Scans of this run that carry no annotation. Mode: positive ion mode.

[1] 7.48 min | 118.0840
mz:
76.9313 94.9265 118.0830
I:
0.17 0.04 1.00

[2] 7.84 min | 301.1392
mz:
110.1037 149.0172 156.8839 172.9956 177.0499 187.0034 208.9264 211.9349 216.9564 225.0736 225.9965 231.0766 232.9515 236.8978 245.0804 249.1002 255.1012 257.0566 260.8940 265.9711 274.9723 279.0513 282.0188 291.1164 297.0692 299.0603 301.1364
I:
0.10 0.10 0.12 0.07 0.05 0.10 0.14 0.12 0.08 0.07 0.09 0.10 0.10 0.09 0.09 0.09 0.07 0.10 0.05 0.08 0.10 0.09 0.12 0.09 0.17 0.13 1.00

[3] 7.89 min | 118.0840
mz:
103.0108 118.0821
I:
0.18 1.00

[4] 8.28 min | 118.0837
mz:
117.0135 117.9335 117.9622 118.0836
I:
0.12 0.09 0.07 1.00

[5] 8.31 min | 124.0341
mz:
83.0573 99.9867 113.9618
I:
0.78 1.00 0.89

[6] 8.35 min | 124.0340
mz:
91.9323 110.9983 124.0355
I:
0.15 0.28 1.00

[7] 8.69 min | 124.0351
mz:
113.9573 121.9683 124.0379
I:
0.25 0.28 1.00

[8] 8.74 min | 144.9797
mz:
84.9581 121.9646 122.9580 123.9617 131.9623 144.9783
I:
0.17 1.00 0.04 0.08 0.29 0.68

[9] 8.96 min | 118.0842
mz:
74.9321 94.9401 118.0836
I:
0.10 0.08 1.00

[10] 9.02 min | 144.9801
mz:
102.9678 121.9636 123.9620 131.9586 131.9956 132.9565 144.9788
I:
0.09 1.00 0.16 0.30 0.06 0.11 0.57

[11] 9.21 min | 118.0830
mz:
94.9418 107.0204 114.9555 118.0848
I:
0.06 0.05 0.11 1.00

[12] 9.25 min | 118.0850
mz:
76.9348 115.5216 118.0840
I:
0.04 0.11 1.00

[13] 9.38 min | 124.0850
mz:
122.9594 123.0501 123.9610 124.0281 124.0845
I:
0.06 0.06 0.31 0.16 1.00

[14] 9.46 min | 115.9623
mz:
74.9380 82.9932 83.9917 91.9963 92.9964 97.9864 101.0032 101.9336 102.0010 104.0046 109.9367
I:
0.07 0.07 0.13 0.54 1.00 0.04 0.08 0.08 0.10 0.07 0.10

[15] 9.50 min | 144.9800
mz:
84.9527 121.9627 122.9691 123.9608 131.9387 131.9580 134.0108 143.0560 144.9798
I:
0.04 1.00 0.07 0.12 0.08 0.22 0.07 0.08 0.41

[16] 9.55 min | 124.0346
mz:
82.9278 124.0349
I:
0.12 1.00

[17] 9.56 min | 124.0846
mz:
96.0420 102.9659 115.9648 124.0827
I:
0.06 0.07 0.05 1.00

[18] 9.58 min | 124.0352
mz:
84.9559 99.9427 107.0568
I:
1.00 0.85 0.92

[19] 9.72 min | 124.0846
mz:
112.0135 112.0815 121.9612 124.0843
I:
0.16 0.04 0.07 1.00

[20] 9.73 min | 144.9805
mz:
84.9586 121.9626 123.9600 131.9594 144.9794
I:
0.06 1.00 0.14 0.17 0.50

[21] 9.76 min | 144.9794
mz:
121.9647 123.9629 131.9602 144.9766
I:
1.00 0.10 0.28 0.27

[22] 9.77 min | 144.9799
mz:
103.9525 116.9845 120.9569 121.9397 121.9645 123.9705 131.9588 138.0689 144.9805
I:
0.05 0.07 0.09 0.05 1.00 0.08 0.35 0.09 0.65

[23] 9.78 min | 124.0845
mz:
123.0893 123.9538 124.0304 124.0849
I:
0.15 0.23 0.08 1.00

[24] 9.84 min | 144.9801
mz:
84.9582 121.9637 131.9574 133.9588 144.9790
I:
0.04 1.00 0.18 0.05 0.53

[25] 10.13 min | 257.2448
mz:
81.0684 83.0870 95.0797 97.0985 99.9892 101.0589 103.0740 111.0742 117.0905 119.0078 123.1134 132.9842 137.1272 149.1269 153.1234 159.1425 163.1348 181.1106 187.1704 194.9759 197.1059 199.0951 219.8648 233.1575 233.2049 236.1536 247.9280 257.2468
I:
0.12 0.16 0.11 0.11 0.12 0.11 0.19 0.10 0.23 0.12 0.07 0.09 0.12 0.10 0.13 0.11 0.07 0.09 0.10 0.08 0.08 0.09 0.09 0.11 0.09 0.12 0.07 1.00

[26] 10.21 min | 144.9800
mz:
103.9523 104.0471 116.9686 121.9634 123.9703 131.9577 132.9608 144.9789
I:
0.03 0.12 0.03 1.00 0.04 0.15 0.07 0.45

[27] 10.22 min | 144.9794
mz:
84.9607 85.0429 121.9638 123.9624 129.0235 131.9593 144.9786
I:
0.05 0.04 1.00 0.07 0.03 0.31 0.34

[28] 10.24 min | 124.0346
mz:
101.9468 124.0354
I:
0.22 1.00

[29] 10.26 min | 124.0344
mz:
83.0600 112.0108 116.9692 121.9644 124.0343
I:
0.42 0.58 0.38 0.48 1.00

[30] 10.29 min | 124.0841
mz:
105.9425 124.0827
I:
0.04 1.00

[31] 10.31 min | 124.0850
mz:
82.9256 102.0058 107.0580 124.0850
I:
0.04 0.04 0.06 1.00

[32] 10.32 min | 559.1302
mz:
87.9748 225.0654 251.0051 286.9997 299.0579 300.0588 308.2673 323.0855 355.0780 357.0658 373.1007 549.6195 559.1330
I:
0.07 0.06 0.05 0.07 0.06 0.06 0.03 0.06 0.05 0.05 0.03 0.04 1.00

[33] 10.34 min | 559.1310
mz:
95.0855 185.0390 223.0645 300.0594 353.2766 357.0678 358.0682 358.1096 359.0312 372.0967 373.0835 374.0896 375.0872 385.9828 421.3622 442.7236 468.7107 470.2726 481.2172 501.8450 515.7563 516.6959 531.0485 535.4772 548.0158 554.2910 556.2582 559.1279
I:
0.02 0.02 0.02 0.02 0.04 0.02 0.02 0.03 0.02 0.01 0.03 0.02 0.02 0.02 0.02 0.02 0.02 0.02 0.01 0.03 0.01 0.02 0.03 0.02 0.02 0.02 0.02 1.00

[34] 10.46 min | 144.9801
mz:
121.9638 122.9664 123.9618 131.9601 144.9793
I:
1.00 0.02 0.07 0.25 0.46

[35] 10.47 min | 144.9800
mz:
85.0354 104.0428 121.9636 123.9618 131.9589 133.9597 144.9799
I:
0.05 0.03 1.00 0.16 0.17 0.06 0.32

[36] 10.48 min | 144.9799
mz:
103.9584 121.9638 123.9619 131.9585 133.9544 144.9787
I:
0.03 1.00 0.10 0.20 0.03 0.37

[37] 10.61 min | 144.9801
mz:
84.9578 103.0517 118.9672 121.9350 121.9643 122.9645 123.9620 131.9622 132.9645 144.9799
I:
0.07 0.05 0.04 0.06 1.00 0.07 0.04 0.23 0.04 0.28

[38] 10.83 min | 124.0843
mz:
79.0468 81.0640 107.0542 124.0845
I:
0.09 0.08 0.06 1.00

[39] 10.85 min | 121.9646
mz:
112.9746 116.0004 121.9642
I:
0.11 0.10 1.00

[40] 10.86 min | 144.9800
mz:
121.9644 123.9651 131.9614 144.9812
I:
1.00 0.10 0.37 0.30

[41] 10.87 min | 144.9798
mz:
85.0372 121.9644 122.9707 123.9598 131.9569 132.9584 144.9789
I:
0.04 1.00 0.07 0.04 0.29 0.03 0.44

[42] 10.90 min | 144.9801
mz:
104.0380 121.9643 123.9599 131.9602 144.9793
I:
0.03 1.00 0.05 0.29 0.32

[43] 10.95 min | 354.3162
mz:
75.0233 83.0827 99.0618 100.0595 111.1140 117.0677 121.9654 131.0795 135.0795 147.0768 154.0333 160.9574 177.1478 207.8533 247.0965 252.1214 259.1780 265.1444 278.1465 291.8782 295.2797 313.2973 314.2841 331.2968 332.2989 332.9797 333.3102 336.2866
I:
0.17 0.09 0.09 0.08 0.10 0.09 0.07 0.10 0.07 0.12 0.12 0.09 0.13 0.09 0.11 0.09 0.10 0.11 0.11 0.11 0.12 0.08 0.22 1.00 0.26 0.10 0.09 0.09

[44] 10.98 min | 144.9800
mz:
117.9545 121.9631 123.9612 131.9386 131.9590 144.9800
I:
0.05 1.00 0.14 0.02 0.32 0.27

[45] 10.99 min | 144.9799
mz:
84.9639 117.9534 121.9639 123.9614 131.9597 133.9590 144.9790
I:
0.02 0.02 1.00 0.07 0.15 0.03 0.37

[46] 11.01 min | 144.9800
mz:
85.0354 85.1002 104.0383 121.9631 123.9624 131.9346 131.9580 144.9801
I:
0.04 0.04 0.03 1.00 0.09 0.03 0.25 0.38

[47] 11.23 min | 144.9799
mz:
85.0398 121.9642 123.9623 131.9616 133.9597 144.9802
I:
0.02 1.00 0.08 0.16 0.07 0.32

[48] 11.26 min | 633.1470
mz:
223.0629 226.0503 228.0586 231.0145 232.8522 284.0352 285.0070 287.0151 297.9561 357.0627 358.0595 373.0959 374.0819 378.8383 398.8237 437.2350 446.1056 504.3825 520.9575 545.6483 551.2963 565.5658 624.8061 631.3436 633.1493
I:
0.07 0.05 0.05 0.05 0.05 0.05 0.05 0.05 0.05 0.08 0.05 0.08 0.07 0.04 0.03 0.05 0.03 0.04 0.05 0.04 0.05 0.04 0.03 0.06 1.00

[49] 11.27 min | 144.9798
mz:
116.9721 121.9632 123.9640 131.9599 133.9543 144.9788
I:
0.02 1.00 0.03 0.25 0.02 0.31

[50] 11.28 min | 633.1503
mz:
82.9448 93.0525 210.9195 220.9506 224.0607 225.0425 250.9782 281.0474 286.9991 299.0811 301.0613 356.0525 357.0686 358.0566 371.0734 371.1059 372.0932 373.1003 380.8999 390.8988 447.0916 517.3548 587.8825 631.4318 633.1459
I:
0.08 0.06 0.03 0.05 0.06 0.10 0.06 0.06 0.09 0.05 0.10 0.03 0.12 0.06 0.05 0.06 0.03 0.05 0.06 0.07 0.05 0.06 0.07 0.06 1.00

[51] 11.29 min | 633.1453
mz:
151.0218 182.9767 193.0681 195.9631 224.0751 225.0600 337.1015 361.2875 395.8542 431.0714 431.1428 448.9142 454.9414 594.0416 629.4730 633.1500
I:
0.09 0.09 0.08 0.10 0.10 0.09 0.07 0.08 0.07 0.06 0.05 0.10 0.13 0.07 0.07 1.00

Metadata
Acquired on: maXis 4G
Sample: run type: blank
Project: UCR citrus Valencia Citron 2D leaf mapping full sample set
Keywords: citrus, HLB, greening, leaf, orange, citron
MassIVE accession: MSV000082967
